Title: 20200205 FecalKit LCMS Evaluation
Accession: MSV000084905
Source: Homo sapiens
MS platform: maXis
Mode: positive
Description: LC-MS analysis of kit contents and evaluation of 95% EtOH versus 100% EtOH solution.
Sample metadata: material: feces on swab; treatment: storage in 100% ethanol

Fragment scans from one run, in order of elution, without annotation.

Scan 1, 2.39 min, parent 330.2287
171.128 100
199.125 76
173.105 22
201.108 19
185.147 18
200.134 18
132.076 16
86.065 14
330.227 14
120.054 13
231.152 10
251.136 10
98.068 10
191.055 9

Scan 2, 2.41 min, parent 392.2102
392.210 100
229.138 95
273.112 30
136.049 30
233.113 27
244.112 18
261.112 18
120.055 14
390.198 13
347.148 13
245.116 11
166.064 10
263.085 10
390.112 10

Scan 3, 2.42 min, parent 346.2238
187.124 100
215.121 86
86.066 32
142.099 14
116.045 12
114.039 11
344.165 10
346.226 10
84.049 9
115.026 7
123.018 7
188.129 6
302.103 6
281.076 6

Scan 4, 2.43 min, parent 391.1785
391.179 100
273.111 23
173.050 6
229.138 5
291.120 4
245.113 4
274.111 3
261.108 3
389.172 2
389.125 2
145.053 2
84.050 2
227.101 1
136.051 1

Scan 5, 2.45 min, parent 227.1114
121.076 100
209.098 61
227.109 57
163.091 43
191.088 40
181.102 37
149.073 19
145.079 17
182.100 17
191.023 16
167.084 13
173.078 10
122.080 9
195.014 9

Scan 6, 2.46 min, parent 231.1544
231.155 100
86.065 47
135.094 32
132.076 18
195.119 15
185.147 8
177.107 8
212.120 6
87.068 5
133.075 5
195.013 5
125.032 3
208.033 3
170.049 3

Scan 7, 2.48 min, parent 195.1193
135.092 100
195.121 27
177.106 20
133.075 14
149.106 9
83.018 8
107.058 7
151.088 5
120.056 5
79.022 5
139.053 4
152.041 4
95.054 4
136.097 4

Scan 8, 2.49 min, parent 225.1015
164.085 100
182.097 94
179.087 58
190.067 45
119.058 36
148.054 35
165.070 28
137.072 26
208.078 23
207.090 16
136.087 14
183.100 14
189.076 12
149.054 9

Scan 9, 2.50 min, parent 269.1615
269.163 100
197.098 16
86.066 14
84.050 11
173.115 9
147.096 9
152.048 8
151.017 8
136.051 8
226.095 8
187.125 8
129.071 7
157.076 7
135.056 7

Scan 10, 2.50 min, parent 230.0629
230.063 100
133.075 25
211.114 24
86.065 18
185.144 9
151.090 9
160.112 8
135.094 7
146.043 7
181.030 6
136.092 6
207.039 6
128.036 6
137.037 6

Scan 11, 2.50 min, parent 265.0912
265.092 100
101.029 8
253.081 7
120.052 7
210.154 7
169.067 6
203.048 6
246.816 6
220.095 6
178.100 6
252.778 6
139.017 6
110.042 5
190.079 5

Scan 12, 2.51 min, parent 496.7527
86.066 100
496.748 64
199.161 60
227.157 42
494.182 27
495.225 25
187.091 20
89.030 17
287.137 17
221.121 16
254.148 16
286.165 15
495.169 15
342.203 14

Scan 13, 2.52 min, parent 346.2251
187.124 100
215.121 61
86.067 23
233.133 17
120.053 13
346.223 13
344.154 11
143.096 11
188.127 11
239.055 10
216.119 9
84.049 8
287.132 6
197.062 6

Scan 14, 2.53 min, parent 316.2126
157.111 100
185.109 80
86.066 72
132.078 22
245.174 16
120.057 15
316.211 13
297.071 12
87.070 11
188.054 11
314.157 10
158.111 8
84.050 8
186.113 8

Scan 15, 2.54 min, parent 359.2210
200.121 100
228.118 88
86.066 61
183.096 26
359.221 22
296.132 19
155.097 17
132.078 16
201.103 14
215.122 14
229.106 13
342.129 13
245.176 13
141.079 12

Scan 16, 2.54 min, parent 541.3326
229.139 100
313.178 42
541.328 34
101.044 28
157.108 15
86.067 14
357.200 13
230.145 12
539.269 12
158.111 12
132.074 10
343.146 8
116.044 8
415.294 8

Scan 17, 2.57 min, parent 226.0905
166.065 100
167.067 16
226.091 15
184.077 9
208.078 4
126.065 3
163.092 3
121.074 3
122.037 3
120.056 3
175.064 2
199.168 2
141.002 2
126.028 2

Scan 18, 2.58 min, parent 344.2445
86.065 100
227.159 56
213.142 41
215.121 40
199.162 26
342.228 24
185.147 21
229.139 19
344.239 15
186.149 15
159.068 12
245.172 12
342.175 12
230.141 12

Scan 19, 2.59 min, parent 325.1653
182.061 100
164.049 55
136.051 17
126.065 11
323.184 9
325.163 9
183.066 7
165.053 3
138.068 3
323.126 3
122.034 2
137.055 2

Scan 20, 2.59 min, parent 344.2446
86.066 100
229.140 85
213.143 65
185.148 55
342.231 43
230.141 21
231.155 18
245.172 18
227.163 16
211.126 15
199.163 14
215.126 14
183.133 12
344.244 12

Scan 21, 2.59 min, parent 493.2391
493.242 100
491.240 59
491.278 35
261.105 31
475.220 28
136.054 27
387.207 26
491.172 24
279.124 23
215.121 23
490.215 22
216.082 21
247.094 21
86.065 20

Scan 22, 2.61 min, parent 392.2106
199.126 100
227.123 64
98.068 19
171.128 19
86.067 14
183.093 12
120.058 9
234.108 8
390.170 8
166.066 7
228.133 7
167.066 6
88.046 5
146.043 5

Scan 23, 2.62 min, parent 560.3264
543.299 100
89.029 36
560.326 35
544.298 22
133.060 16
155.049 12
99.016 12
111.017 10
87.014 9
558.186 9
558.216 7
257.078 7
557.219 7
199.077 6

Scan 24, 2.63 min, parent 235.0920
235.092 100
191.061 52
217.084 40
147.067 22
189.083 16
173.051 12
145.052 8
192.069 8
148.072 6
134.079 5
132.054 4
218.088 4
190.085 3
130.045 3

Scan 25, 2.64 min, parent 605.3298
244.114 100
187.126 33
605.331 29
215.123 13
391.196 12
147.054 11
227.086 10
120.057 8
245.114 8
603.225 7
188.132 7
603.339 7
136.052 6
362.200 5

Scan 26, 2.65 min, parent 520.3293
503.305 100
520.329 86
133.061 37
89.029 29
504.304 29
177.092 18
86.063 15
279.118 9
221.123 9
517.203 8
233.057 8
178.097 7
171.049 7
228.067 7

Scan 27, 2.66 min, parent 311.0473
120.054 100
311.046 52
132.970 44
192.998 43
130.992 35
229.020 34
211.012 29
174.988 26
150.983 20
136.053 18
168.993 13
175.989 13
86.065 13
116.045 12

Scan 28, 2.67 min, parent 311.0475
120.054 100
174.986 27
192.999 25
311.044 19
130.992 16
211.011 16
229.025 15
132.971 13
309.118 12
133.979 8
84.050 6
150.983 6
86.063 6
136.052 6

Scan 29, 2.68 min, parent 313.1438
120.054 100
313.142 25
121.059 9
311.200 6
253.068 6
137.036 5
130.989 5
132.076 5
267.039 5
110.045 5
255.085 4
311.176 4
275.082 4
86.065 4

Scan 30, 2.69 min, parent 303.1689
203.125 100
159.095 59
115.048 51
221.138 37
119.059 30
204.128 14
267.146 11
161.112 10
175.127 9
163.090 9
160.098 9
249.132 8
121.075 8
231.122 7

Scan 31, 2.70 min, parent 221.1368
119.059 100
159.096 64
115.048 57
203.128 53
221.138 44
161.113 38
174.985 19
97.036 19
179.086 18
133.074 17
185.111 17
83.056 17
86.066 16
160.096 15

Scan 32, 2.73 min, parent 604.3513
587.320 100
604.354 74
588.337 23
173.062 22
601.239 22
602.256 18
86.066 17
601.353 17
410.202 16
89.030 16
602.197 16
412.133 14
229.143 14
589.339 14

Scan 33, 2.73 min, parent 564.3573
547.331 100
564.354 73
133.061 29
177.091 26
89.030 20
548.340 17
549.337 8
353.203 8
222.126 7
562.258 5
221.124 5
180.083 5
129.078 4
562.232 4

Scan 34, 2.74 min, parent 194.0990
194.100 100
166.100 32
138.104 16
97.070 9
98.028 7
171.047 5
124.055 4
125.069 4
173.014 4
80.971 4
178.100 4
82.032 3
83.897 3
115.033 3

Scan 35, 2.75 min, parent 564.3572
564.359 100
547.332 88
133.062 60
89.030 41
548.332 32
562.237 19
177.091 17
221.120 15
147.053 11
151.052 10
554.227 10
561.235 10
217.114 10
203.087 10

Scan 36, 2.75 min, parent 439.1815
439.182 100
201.036 38
256.045 28
215.123 28
323.078 25
422.152 17
86.065 13
257.049 12
324.083 11
263.055 10
136.051 10
437.194 9
202.047 8
423.157 8

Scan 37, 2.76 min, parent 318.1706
159.070 100
318.170 83
301.144 81
144.058 46
132.057 31
170.041 21
180.082 20
82.034 19
192.087 17
207.062 17
145.060 15
302.147 14
298.094 13
195.092 13

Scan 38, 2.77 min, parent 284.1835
284.183 100
114.100 11
82.035 7
266.171 6
185.110 5
136.057 3
168.079 3
267.169 3
272.110 3
167.099 2
109.037 2
251.094 2
184.122 2
130.072 2

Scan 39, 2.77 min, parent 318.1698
159.069 100
301.145 56
144.057 44
318.174 42
132.057 29
160.072 27
302.146 25
130.040 22
195.097 20
86.067 19
160.051 17
170.040 16
153.998 14
142.041 13

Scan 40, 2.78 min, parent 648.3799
648.384 100
631.356 72
632.355 31
89.029 27
133.062 25
87.014 14
633.360 9
155.048 8
177.091 8
99.014 8
90.031 6
111.012 4
587.328 4
221.119 4

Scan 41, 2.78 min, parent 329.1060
184.023 100
329.106 99
283.096 20
284.108 17
129.079 16
89.030 15
86.065 15
124.049 14
239.062 13
151.041 12
120.052 12
311.092 11
158.005 11
230.094 11

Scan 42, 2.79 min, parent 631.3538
631.354 100
133.061 59
89.029 52
87.014 26
175.079 18
629.273 17
90.033 17
136.051 17
111.017 15
155.045 14
305.147 14
177.091 13
384.089 13
139.048 12

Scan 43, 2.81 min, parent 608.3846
608.386 100
591.357 52
89.030 30
592.360 20
133.061 20
177.090 8
136.052 8
87.014 6
606.325 5
605.217 5
240.085 5
605.295 4
292.083 4
441.267 4

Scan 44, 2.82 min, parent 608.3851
608.383 100
89.029 82
591.355 64
133.063 43
177.092 15
592.363 15
292.085 13
309.177 10
606.301 10
264.095 8
284.083 7
310.182 7
606.348 7
217.096 7

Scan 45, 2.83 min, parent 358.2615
227.160 100
199.164 99
86.066 70
358.263 24
245.172 23
228.163 16
339.130 15
356.126 14
356.198 10
200.167 10
279.169 10
285.092 10
325.136 9
180.082 9

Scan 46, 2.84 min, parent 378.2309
120.056 100
86.066 78
229.136 72
213.144 63
376.209 60
185.143 54
378.236 29
116.043 26
221.115 24
217.118 23
166.064 23
337.148 22
219.134 21
245.119 21

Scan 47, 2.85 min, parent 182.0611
164.050 100
136.051 63
97.940 26
141.936 24
159.948 16
182.059 12
113.934 8
163.071 7
124.057 6
122.038 6
158.950 6
158.038 6
129.028 5
137.054 5

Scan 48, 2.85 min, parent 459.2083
459.209 100
371.103 47
311.080 35
328.084 12
372.111 9
442.183 9
313.058 7
457.229 6
356.077 5
163.019 5
129.078 5
312.086 4
115.059 4
416.305 3

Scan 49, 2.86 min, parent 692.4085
692.410 100
675.379 42
133.061 32
676.378 23
89.029 19
177.092 17
155.047 13
87.012 12
129.029 6
125.033 5
369.135 5
391.181 5
156.054 4
676.326 4

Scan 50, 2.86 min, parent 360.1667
360.166 100
358.157 4
86.065 4
199.166 3
89.029 2
227.161 2
343.150 2
358.223 2
164.052 2
166.066 2
343.123 1
116.042 1
345.086 1
261.098 1

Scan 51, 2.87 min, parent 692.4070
692.406 100
675.383 75
133.059 29
89.029 14
111.016 13
177.088 13
381.128 11
221.078 11
136.048 10
180.080 10
689.328 10
173.065 9
136.087 9
676.387 9

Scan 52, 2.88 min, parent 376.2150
263.126 100
376.216 87
264.130 19
86.066 17
120.055 16
229.138 15
183.129 15
211.125 14
245.111 7
247.124 6
172.096 5
279.157 5
219.134 5
132.075 4

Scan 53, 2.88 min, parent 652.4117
652.413 100
635.389 36
133.060 23
89.028 19
177.091 13
636.390 13
182.064 9
164.048 6
87.013 5
180.082 5
441.265 4
175.072 3
126.026 3
229.142 3

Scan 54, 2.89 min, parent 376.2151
376.215 100
263.124 80
120.054 29
211.126 23
245.114 20
219.133 15
247.130 13
183.130 13
86.065 12
374.204 10
229.136 8
180.080 6
258.099 6
233.143 5

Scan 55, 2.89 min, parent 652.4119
652.414 100
133.061 26
635.387 25
89.030 16
636.391 14
177.090 10
221.127 6
637.399 6
180.082 6
206.096 6
649.273 5
650.223 5
650.385 5
142.066 5

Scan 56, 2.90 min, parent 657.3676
657.368 100
654.324 4
229.137 2
654.241 2
180.082 2
655.235 2
653.833 2
116.043 1
120.055 1
399.199 1
245.062 1
283.112 1
243.088 1
182.062 1

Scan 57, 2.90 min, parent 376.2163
376.217 100
263.124 89
217.122 60
245.116 51
120.055 47
247.130 38
86.066 36
229.135 36
219.136 29
211.126 26
185.145 17
172.098 16
264.128 15
374.157 12

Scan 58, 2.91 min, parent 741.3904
741.390 100
738.437 3
737.444 1
133.062 1
110.043 1
455.162 1
178.032 1
111.014 1
89.030 1
739.455 1
359.152 1
442.171 1
169.076 1
332.164 1

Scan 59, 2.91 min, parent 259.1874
160.111 100
259.187 67
86.065 38
146.093 14
164.073 11
185.145 10
186.148 7
161.109 7
212.060 6
140.997 6
229.105 6
238.139 6
189.018 5
227.085 5

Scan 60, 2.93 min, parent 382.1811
382.181 100
380.177 7
89.031 4
86.066 3
379.670 3
133.065 3
120.056 2
83.018 2
99.018 2
252.108 2
180.080 2
166.063 2
347.164 2
230.097 2

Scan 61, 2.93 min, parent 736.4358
736.433 100
719.409 31
133.061 20
89.030 15
720.416 11
155.049 9
177.093 7
125.034 6
733.266 5
111.016 5
87.011 5
734.252 5
261.118 4
173.061 4

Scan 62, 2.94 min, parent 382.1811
382.180 100
380.145 6
89.029 5
363.187 4
380.238 4
252.123 4
364.168 4
380.214 4
128.044 4
347.167 4
180.082 3
84.049 3
133.067 3
362.130 3

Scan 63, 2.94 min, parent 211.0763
211.076 100
193.101 15
125.961 11
126.067 9
181.993 8
164.112 7
197.019 7
175.057 6
187.056 6
178.028 6
188.049 6
163.019 6
196.111 6
199.048 6

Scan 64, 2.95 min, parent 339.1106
339.111 100
133.062 41
89.029 22
177.092 19
124.054 13
155.075 9
102.039 9
86.066 8
168.088 6
164.085 6
337.166 6
285.141 6
80.023 5
180.080 5

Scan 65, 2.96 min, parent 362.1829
362.182 100
86.066 5
357.240 4
360.658 4
89.031 4
329.167 3
360.135 3
360.177 3
159.065 3
227.055 3
346.136 3
360.214 3
133.061 3
272.116 3

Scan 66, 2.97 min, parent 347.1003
347.101 100
345.135 10
86.065 6
177.093 6
328.138 5
116.045 5
184.051 5
180.085 4
147.020 4
156.051 4
329.172 4
330.123 4
180.064 4
137.033 3

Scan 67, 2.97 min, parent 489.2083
489.207 100
263.125 69
453.191 63
471.195 60
180.082 58
487.215 45
486.245 39
86.065 37
363.075 33
472.205 33
120.058 33
393.158 33
180.044 32
219.071 32

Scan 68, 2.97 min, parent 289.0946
271.081 100
247.084 78
289.092 71
163.017 68
205.028 49
270.059 48
273.093 46
84.051 44
230.073 42
235.116 40
213.106 37
86.066 35
226.004 33
188.051 31

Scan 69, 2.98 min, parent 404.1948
404.195 100
89.029 6
133.062 5
402.185 4
393.205 3
393.702 3
208.085 2
401.685 2
391.188 2
379.673 2
86.065 2
224.070 2
349.182 2
252.111 2

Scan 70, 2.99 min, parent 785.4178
785.418 100
781.465 3
782.469 2
180.080 1
782.238 1
764.428 1
782.418 1
783.461 1
782.318 1
177.091 1
402.129 1
243.101 1
352.093 1
197.071 1

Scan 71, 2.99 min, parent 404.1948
404.195 100
89.029 9
349.173 4
230.097 4
393.201 4
402.186 3
180.082 3
84.050 3
208.083 3
111.018 3
402.140 3
332.162 3
144.055 3
347.152 3

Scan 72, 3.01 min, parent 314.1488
126.066 100
314.148 67
83.054 39
296.133 29
278.124 24
236.111 16
224.058 11
208.114 11
250.132 10
237.126 10
192.049 8
180.083 8
285.055 8
268.062 7

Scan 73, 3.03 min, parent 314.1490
314.148 100
126.066 64
296.139 24
83.054 23
278.124 18
236.115 18
297.113 11
250.126 8
180.084 8
130.062 6
224.110 6
120.060 5
237.122 5
163.017 5

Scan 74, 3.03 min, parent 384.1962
384.196 100
180.082 15
367.078 14
382.183 13
261.060 10
81.002 9
181.067 9
89.030 8
321.129 8
87.015 7
226.071 7
119.059 7
232.076 6
313.101 6

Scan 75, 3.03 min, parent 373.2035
170.039 100
133.061 85
89.030 55
371.188 46
166.070 42
86.065 39
348.994 38
373.199 36
155.055 34
144.052 30
188.094 30
112.087 27
124.051 26
371.255 26

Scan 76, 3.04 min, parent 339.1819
182.062 100
164.049 61
136.051 19
289.142 15
183.065 13
165.053 9
339.179 8
126.065 7
180.080 6
152.048 5
337.149 4
184.074 4
290.142 4
307.150 4

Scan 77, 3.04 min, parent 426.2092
426.208 100
133.061 5
89.030 4
424.207 4
180.083 4
230.097 4
424.232 3
155.045 3
424.136 3
423.700 2
274.124 2
305.177 2
415.208 2
409.160 2

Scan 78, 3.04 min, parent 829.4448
829.444 100
825.488 3
827.490 2
182.058 1
811.130 1
451.149 1
134.065 1
204.064 1
633.194 1
133.060 1
177.075 1
357.096 1
362.176 1
473.215 1

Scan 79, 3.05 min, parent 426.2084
426.208 100
89.030 6
133.060 5
423.702 4
180.083 4
274.126 4
424.207 4
415.220 3
415.719 3
416.219 2
296.141 2
230.100 2
252.112 2
393.210 1

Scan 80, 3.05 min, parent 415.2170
89.029 100
133.063 64
180.082 43
413.243 28
99.016 26
252.116 26
415.215 22
208.083 20
111.017 20
391.184 18
274.131 18
393.203 15
413.161 15
413.179 14

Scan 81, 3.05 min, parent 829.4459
829.444 100
826.500 3
825.482 2
453.129 2
826.340 2
430.134 2
163.056 1
241.078 1
353.092 1
826.304 1
825.543 1
435.137 1
305.168 1
657.254 1

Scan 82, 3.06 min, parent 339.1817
182.062 100
164.048 88
136.051 23
183.065 17
165.051 11
86.066 6
126.062 5
168.080 4
337.167 3
120.055 3
132.079 3
83.054 3
138.066 3
337.192 3

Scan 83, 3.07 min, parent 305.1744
180.082 100
305.175 55
166.066 26
245.149 17
138.067 12
181.086 9
124.050 6
246.152 6
120.054 6
168.081 5
167.069 5
121.062 4
95.056 3
287.163 3

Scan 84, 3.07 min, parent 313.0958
295.085 100
267.088 57
249.077 25
296.091 20
225.073 12
268.089 11
207.062 11
221.079 10
277.072 9
313.095 8
178.058 5
210.049 4
203.068 4
179.068 4

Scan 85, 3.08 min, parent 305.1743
180.082 100
305.175 65
166.066 27
245.149 17
138.067 13
181.085 9
168.081 8
124.050 5
120.055 5
121.062 4
167.070 4
287.165 4
95.056 3
162.070 3

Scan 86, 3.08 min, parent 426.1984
180.082 100
305.175 36
181.085 12
306.180 6
138.067 3
126.067 2
120.054 2

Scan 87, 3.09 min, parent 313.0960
295.085 100
267.087 49
249.076 32
225.074 26
296.090 26
221.077 18
207.062 17
179.064 16
182.053 12
173.038 11
277.067 10
268.093 9
293.144 9
233.135 9

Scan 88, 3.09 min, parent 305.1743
180.082 100
305.174 74
166.065 32
245.150 18
138.067 17
181.086 10
124.050 9
168.081 6
120.054 5
246.152 5
167.070 5
108.054 4
121.062 4
95.056 4

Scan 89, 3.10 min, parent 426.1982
180.082 100
305.175 32
181.085 15
126.066 6
306.178 5
89.029 4
133.060 4
138.066 4
120.055 2

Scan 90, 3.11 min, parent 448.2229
448.223 100
446.321 14
89.029 6
446.240 6
180.082 5
250.129 5
446.136 5
141.044 4
445.720 4
437.228 4
252.111 4
361.133 4
419.214 3
431.325 3

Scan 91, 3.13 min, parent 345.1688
345.170 100
327.158 44
328.161 12
190.064 9
329.166 5
325.090 4
86.066 4
178.064 4
325.059 3
202.070 3
237.071 3
343.113 3
133.043 3
271.161 2
